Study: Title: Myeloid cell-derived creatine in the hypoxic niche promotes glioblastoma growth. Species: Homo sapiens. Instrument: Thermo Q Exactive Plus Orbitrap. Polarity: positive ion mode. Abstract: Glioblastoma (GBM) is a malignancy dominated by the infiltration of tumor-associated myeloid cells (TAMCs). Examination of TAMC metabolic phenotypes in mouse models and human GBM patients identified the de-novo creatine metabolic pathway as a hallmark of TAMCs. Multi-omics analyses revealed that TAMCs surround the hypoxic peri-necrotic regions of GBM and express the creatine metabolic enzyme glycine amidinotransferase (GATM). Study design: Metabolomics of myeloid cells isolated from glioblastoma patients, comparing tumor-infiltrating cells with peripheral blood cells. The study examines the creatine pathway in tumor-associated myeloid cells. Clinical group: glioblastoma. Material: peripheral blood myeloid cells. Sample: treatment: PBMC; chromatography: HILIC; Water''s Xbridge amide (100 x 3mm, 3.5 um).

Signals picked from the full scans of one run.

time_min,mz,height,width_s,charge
6.97,607.0602,2.2e5,18,1
6.97,735.9925,2.0e5,38,-
6.97,287.0439,7.1e4,18,-
6.97,450.0479,6.3e4,20,-
6.97,549.0649,5.3e4,20,-
6.97,395.0474,5.1e4,16,-
6.97,819.0714,4.4e4,16,-
6.97,712.5658,4.4e4,14,-
6.97,526.5579,4.2e4,8,-
6.97,364.5518,4.0e4,14,-
6.97,551.5619,3.9e4,10,-
6.97,366.5488,3.7e4,12,-
6.97,389.0562,3.6e4,18,-
6.97,580.5588,3.3e4,18,-
6.97,579.5605,2.6e4,14,-
6.97,883.5379,2.4e4,24,-
6.97,79.1175,2.3e4,14,-
6.97,548.0651,1.5e4,20,-
7.01,499.0568,3.7e5,18,1
7.01,552.0607,3.7e5,20,-
7.01,553.0592,3.7e5,18,-
7.01,79.2287,3.2e5,20,-
7.01,554.0569,3.1e5,18,1
7.01,446.0537,2.9e5,20,1
7.01,79.0068,2.6e5,20,-
7.01,79.4506,2.6e5,18,-
7.01,340.0470,2.5e5,20,-
7.01,605.0631,2.5e5,16,-
7.01,497.0597,2.4e5,20,-
7.01,873.0736,2.4e5,18,1
7.01,872.0745,2.0e5,18,-
7.01,550.0635,1.7e5,18,-
7.01,79.2274,1.6e5,20,-
7.01,336.0530,1.6e5,20,-
7.01,179.0404,1.4e5,20,-
7.01,79.6725,1.4e5,18,-
7.01,79.0055,1.4e5,20,-
7.01,79.4492,1.4e5,18,-
7.01,78.7849,1.3e5,20,-
7.01,660.0624,1.2e5,20,-
7.01,285.0469,1.1e5,18,-
7.01,658.0652,1.1e5,20,-
7.01,503.0508,1.1e5,20,-
7.01,391.0533,1.0e5,18,-
7.01,603.0655,1.0e5,16,-
7.01,342.0440,8.8e4,18,-
7.01,870.0775,8.8e4,18,-
7.01,720.0188,8.5e4,38,-
7.01,419.5516,7.9e4,12,-
7.01,79.6711,7.4e4,18,-
7.01,78.7836,6.4e4,20,-
7.01,417.5549,6.2e4,14,-
7.01,656.0690,6.0e4,20,-
7.01,79.8944,5.8e4,18,-
7.01,181.0375,4.7e4,22,-
7.01,554.5560,3.9e4,14,-
7.01,872.5732,3.8e4,16,-
7.01,738.5681,3.6e4,12,-
7.01,204.1231,3.6e4,76,-
7.01,578.5615,3.5e4,18,-
7.01,713.5648,3.5e4,16,-
7.01,553.5585,3.2e4,18,-
7.01,155.0816,3.1e4,98,-
7.01,421.5498,2.7e4,12,-
7.01,871.5751,2.6e4,8,-
7.01,817.0745,2.6e4,14,-
7.01,310.5503,2.3e4,14,-
7.01,78.5619,2.2e4,18,-
7.01,564.5220,2.2e4,26,-
7.01,71.0371,1.5e4,18,-
7.01,178.2652,1.5e4,20,-
7.04,144.0655,2.9e5,24,-
7.04,90.0913,2.8e5,12,-
7.04,606.0617,2.5e5,18,-
7.04,173.0921,1.9e5,16,1
7.04,871.0762,1.9e5,18,-
7.04,171.0763,1.5e5,16,-
7.04,604.0650,1.5e5,16,-
7.04,177.0434,1.5e5,22,-
7.04,672.8298,1.4e5,8,-
7.04,158.0811,1.3e5,20,-
7.04,393.0505,1.3e5,18,-
7.04,730.0011,1.0e5,38,-
7.04,146.0270,1.0e5,16,-
7.04,445.0549,9.6e4,16,-
7.04,472.5548,6.1e4,16,-
7.04,873.5725,5.2e4,14,-
7.04,821.0690,5.1e4,18,-
7.04,664.0568,4.8e4,18,-
7.04,473.5542,4.6e4,12,1
7.04,552.5598,3.7e4,14,-
7.04,78.5630,3.0e4,16,-
7.04,79.8931,2.6e4,20,-
7.04,189.0870,2.2e4,16,-
7.04,79.3384,2.1e4,20,-
7.04,183.0765,2.0e4,16,-
7.04,106.0525,1.9e4,28,-
7.04,79.1167,1.4e4,18,-
7.07,302.1960,1.6e5,8,-
7.07,220.1178,1.2e5,18,-
7.07,148.0604,7.9e4,18,-
7.07,739.9863,5.5e4,36,-
7.07,714.0275,4.5e4,40,-
7.07,185.0921,3.8e4,28,-
7.07,137.0458,3.5e4,24,-
7.07,138.0550,3.3e4,78,-
7.07,159.0764,3.1e4,24,-
7.07,724.5283,2.9e4,26,-
7.07,197.0921,2.5e4,24,-
7.07,174.0761,2.3e4,8,-
7.07,157.0608,1.8e4,16,-
7.07,201.1232,1.6e4,20,-
7.11,120.0655,3.0e5,52,-
7.11,209.9872,1.4e5,48,-
7.11,132.0655,1.2e5,94,-
7.11,211.9842,9.3e4,48,-
7.11,117.0658,5.2e4,86,-
7.11,722.0145,5.1e4,38,-
7.11,153.0658,3.9e4,22,-
7.11,174.1125,3.2e4,84,-
7.11,195.1129,3.0e4,78,-
7.11,146.9803,2.2e4,42,-
7.14,104.0705,2.6e5,78,-
7.14,358.2069,1.0e5,8,-
7.14,106.0499,5.4e4,30,-
7.14,114.0550,4.3e4,94,-
7.14,170.9576,2.7e4,46,-
7.14,124.0393,2.5e4,52,-
7.14,337.1427,1.9e4,42,-
7.14,124.0757,1.8e4,28,-
7.14,109.0716,1.5e4,34,-
7.17,117.1134,2.3e5,8,-
7.17,131.0815,2.2e5,250,-
7.17,84.0574,6.9e4,22,-
7.17,156.9839,4.1e4,46,-
7.17,758.9166,3.6e4,12,-
7.17,305.1568,3.5e4,16,-
7.17,349.1831,2.4e4,10,-
7.17,742.9435,2.3e4,10,-
7.17,91.0947,2.2e4,26,-
7.17,96.0444,1.5e4,12,-
7.17,760.9137,1.5e4,12,-
7.21,96.9218,2.9e5,12,-
7.21,740.9475,5.2e4,14,-
7.21,738.9506,5.1e4,14,-
7.21,144.9822,4.5e4,42,-
7.21,736.9532,4.2e4,12,-
7.21,759.8783,3.6e4,12,-
7.21,750.9275,2.9e4,12,-
7.21,437.2352,2.2e4,8,-
7.21,152.0567,2.2e4,16,-
7.21,734.9555,1.9e4,10,-
7.21,118.1226,1.6e4,10,-
7.24,319.1363,1.9e5,6,-
7.24,314.1809,1.2e5,8,-
7.24,754.9234,5.7e4,14,-
7.24,752.9260,4.7e4,18,-
7.24,186.1124,2.3e4,82,-
7.24,159.0916,1.9e4,14,-
7.24,230.1751,1.7e4,38,-
7.24,234.9107,1.6e4,12,-
7.24,720.9778,1.2e4,12,-
7.27,122.0811,4.1e5,36,-
7.27,205.0972,3.4e5,8,1
7.27,230.9165,7.1e4,22,-
7.27,137.0651,7.0e4,165,-
7.27,202.9693,6.7e4,14,-
7.27,188.0705,6.6e4,10,-
7.27,232.9137,5.2e4,20,-
7.27,756.9205,4.6e4,16,-
7.27,249.8459,4.5e4,26,-
7.27,216.9399,3.9e4,14,-
7.27,186.9953,3.8e4,12,-
7.27,109.0760,3.3e4,94,-
7.27,761.8762,3.3e4,12,-
7.27,207.1128,2.9e4,28,-
7.27,265.8198,2.9e4,28,-
7.27,775.8522,2.8e4,12,-
7.27,210.1335,2.6e4,58,-
7.27,773.8552,2.2e4,12,-
7.27,186.1489,2.2e4,38,-
7.27,151.0865,2.2e4,18,-
7.27,777.8482,2.1e4,12,-
7.27,156.0767,2.0e4,26,-
7.27,198.9651,2.0e4,12,-
7.27,178.1226,1.8e4,38,-
7.27,115.0947,1.2e4,16,-
7.31,80.9479,1.6e5,78,-
7.31,146.0188,1.3e5,20,-
7.31,121.9743,9.3e4,62,-
7.31,252.1837,8.4e4,10,-
7.31,214.9428,7.4e4,18,-
7.31,120.0808,5.8e4,14,-
7.31,89.0702,3.3e4,52,-
7.31,191.8869,3.1e4,14,-
7.31,189.8899,3.0e4,20,-
7.31,780.8072,2.7e4,12,-
7.31,207.1371,2.3e4,8,-
7.31,217.0052,2.2e4,18,-
7.31,323.7781,2.1e4,24,-
